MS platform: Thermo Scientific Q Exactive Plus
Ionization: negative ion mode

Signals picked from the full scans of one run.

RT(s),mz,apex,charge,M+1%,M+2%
736,548.2321,1.9e5,-,-,-
736,84.0076,1.5e5,-,-,-
737,285.2073,7.8e5,1,15,-
737,637.1561,7.5e5,1,45,-
737,773.3261,3.5e5,-,-,-
737,492.2589,3.2e5,-,-,-
737,309.2074,1.2e5,-,-,-
738,371.0773,1.0e6,1,19,-
738,793.4603,4.4e5,-,-,-
738,499.3098,2.4e5,1,31,-
738,545.3238,1.6e5,-,-,-
738,543.2556,1.2e5,-,-,-
738,514.2781,2.1e5,-,-,-
738,431.1711,1.8e5,-,-,-
738,351.1821,1.1e5,-,-,-
739,529.2840,1.1e6,1,25,-
739,805.5828,8.2e5,1,40,-
739,821.5785,6.9e5,1,51,-
739,465.3045,5.8e5,1,32,-
739,315.2540,4.7e5,1,18,-
739,843.6838,4.2e5,-,-,-
739,88.8439,3.8e5,-,-,-
739,187.9418,3.0e5,-,-,-
739,404.2476,2.3e5,-,-,-
739,109.3239,1.9e5,-,-,-
739,389.2002,1.8e5,1,35,-
739,524.3438,1.3e5,1,36,-
739,429.2586,1.2e5,-,-,-
740,537.2157,6.2e5,1,28,20
740,727.1877,5.1e5,1,26,-
740,427.2619,4.8e5,-,-,-
740,353.0829,2.4e5,-,-,-
740,514.3387,2.2e5,-,-,-
740,609.3641,2.0e5,1,36,-
740,883.5540,2.0e5,-,-,-
740,524.3098,1.9e5,-,-,-
740,509.3119,1.6e5,-,-,-
740,536.3586,1.4e5,-,-,-
740,553.3596,1.3e5,1,36,-
740,578.2181,1.2e5,-,-,-
740,417.2647,1.2e5,-,-,-
740,487.3187,1.1e5,-,-,-
740,499.3546,1.0e5,-,-,-
740,645.3250,9.6e4,-,-,-
740,313.2386,9.3e4,-,-,-
741,146.9659,1.1e6,-,-,-
741,132.8679,3.2e5,-,-,-
741,495.3327,2.8e5,-,-,-
741,360.2756,2.8e5,-,-,-
741,345.1918,2.5e5,-,-,-
741,160.8420,2.4e5,-,-,-
741,189.8581,2.0e5,-,-,-
741,357.0616,9.0e5,1,18,-
741,571.0854,3.4e5,-,-,-
741,162.8391,2.1e5,-,-,-
741,665.4268,2.1e5,-,-,-
741,329.2333,2.0e5,1,18,-
741,101.9808,1.5e5,-,-,-
741,214.8800,1.1e5,-,-,-
741,569.1131,1.1e5,-,-,-
742,823.4358,1.1e6,1,46,16
742,283.0612,7.5e5,-,-,-
742,583.2920,1.4e5,-,-,-
742,467.2479,1.3e5,-,-,-
743,533.3485,8.9e5,1,32,-
743,487.3428,7.2e5,1,31,-
743,611.2849,2.7e5,1,38,-
743,497.2947,1.4e5,1,24,-
743,555.3316,9.6e4,-,-,-
743,781.2923,9.6e4,-,-,-
743,921.5385,1.1e6,1,54,17
743,379.0762,5.4e5,1,10,-
743,473.2757,4.1e5,1,23,-
743,652.2987,3.0e5,-,-,-
743,661.1175,2.7e5,1,39,-
743,378.1925,2.1e5,1,25,-
743,442.0719,1.6e5,-,-,-
743,464.0927,1.6e5,-,-,-
743,674.3193,1.5e5,-,-,-
743,693.0545,1.3e5,-,-,-
743,745.3095,1.1e5,-,-,-
743,433.2815,1.0e5,-,-,-
743,356.1716,9.4e4,-,-,-
743,935.5184,9.0e4,1,45,-
744,447.0835,4.9e5,-,-,-
744,654.3144,4.8e5,1,32,-
744,613.3006,4.7e5,1,38,-
744,676.3347,3.5e5,1,41,-
744,377.2100,3.3e5,1,23,-
744,637.1560,3.1e5,1,32,-
744,540.3368,1.9e5,1,35,-
744,486.0944,1.6e5,-,-,-
744,627.2958,1.4e5,-,-,-
744,691.2445,1.3e5,-,-,-
744,464.0740,1.2e5,-,-,-
744,763.4503,1.2e5,-,-,-
744,607.1090,1.1e5,-,-,-
745,267.1240,9.3e5,-,-,-
745,679.4062,6.3e5,1,38,8
745,498.3520,6.0e5,-,-,-
